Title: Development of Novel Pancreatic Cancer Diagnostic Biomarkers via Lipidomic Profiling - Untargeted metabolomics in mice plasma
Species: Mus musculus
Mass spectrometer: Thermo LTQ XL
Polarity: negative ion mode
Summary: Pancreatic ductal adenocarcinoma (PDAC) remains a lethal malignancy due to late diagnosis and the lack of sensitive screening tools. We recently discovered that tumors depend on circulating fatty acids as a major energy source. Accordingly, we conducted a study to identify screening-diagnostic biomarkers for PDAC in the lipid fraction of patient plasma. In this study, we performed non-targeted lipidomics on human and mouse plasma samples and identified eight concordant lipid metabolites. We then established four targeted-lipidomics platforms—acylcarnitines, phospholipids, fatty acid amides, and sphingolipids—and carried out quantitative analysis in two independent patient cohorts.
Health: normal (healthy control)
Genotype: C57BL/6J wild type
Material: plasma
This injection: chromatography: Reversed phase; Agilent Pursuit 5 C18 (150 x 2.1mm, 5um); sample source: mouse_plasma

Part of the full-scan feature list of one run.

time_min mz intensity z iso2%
14.69 313.3 2.3e4 - -
14.76 115.3 2.9e4 - -
15.00 452.9 2.2e4 - -
15.18 271.2 2.2e4 - -
15.18 313.3 2.0e4 - -
15.18 452.9 2.0e4 - -
15.19 229.2 2.0e4 - -
15.51 243.0 2.8e4 - -
15.51 173.1 2.1e4 - -
15.55 115.3 2.4e4 - -
15.67 229.1 2.1e4 - -
15.67 243.2 2.0e4 - -
15.79 452.9 1.9e4 - -
15.87 229.2 2.0e4 - -
15.95 271.2 2.1e4 - -
15.95 243.2 2.0e4 - -
16.00 115.3 3.1e4 - -
16.27 187.0 2.0e4 - -
16.31 271.2 2.1e4 - -
16.31 243.2 2.0e4 - -
16.38 229.2 2.3e4 - -
16.46 313.3 2.0e4 - -
16.52 271.2 2.1e4 - -
16.86 243.2 2.0e4 - -
16.87 271.2 2.1e4 - -
16.95 115.3 2.6e4 - -
16.95 299.3 2.4e4 - -
17.14 139.0 1.1e5 - -
17.15 97.0 3.4e4 - -
17.25 219.0 2.9e4 - -
17.40 238.9 8.9e4 - -
17.40 130.0 5.1e4 - -
17.41 306.9 7.1e4 - -
17.55 316.9 6.9e5 - -
17.55 155.0 3.3e5 - -
17.55 129.0 1.1e5 - -
17.55 452.9 9.5e4 - -
17.58 113.0 1.8e6 - -
17.58 249.0 1.1e6 - -
17.58 181.0 5.7e5 - -
17.58 384.9 2.7e5 - -
17.61 310.9 2.0e5 - -
17.61 378.9 1.5e5 - -
17.61 295.0 1.1e5 - -
17.65 159.0 3.9e5 - -
17.66 242.9 4.7e5 - -
17.66 227.0 2.6e5 - -
17.66 269.0 7.0e4 - -
17.70 175.0 1.4e6 - -
17.70 159.0 4.2e5 - -
17.70 161.0 2.5e5 - -
17.70 145.0 6.7e4 - -
17.73 304.9 2.9e5 - -
17.73 288.9 2.0e5 - -
17.73 131.0 5.4e4 - -
17.73 160.0 5.0e4 - -
17.75 189.0 2.2e5 - -
17.75 262.9 9.2e4 - -
17.75 278.9 5.0e4 - -
17.76 164.9 1.0e5 - -
17.78 139.0 5.3e4 - -
18.17 227.0 3.3e4 - -
18.98 254.9 2.6e4 - -
19.22 378.9 3.3e4 - -
19.55 130.0 2.7e4 - -
19.64 378.9 3.2e4 - -
19.73 254.9 2.5e4 - -
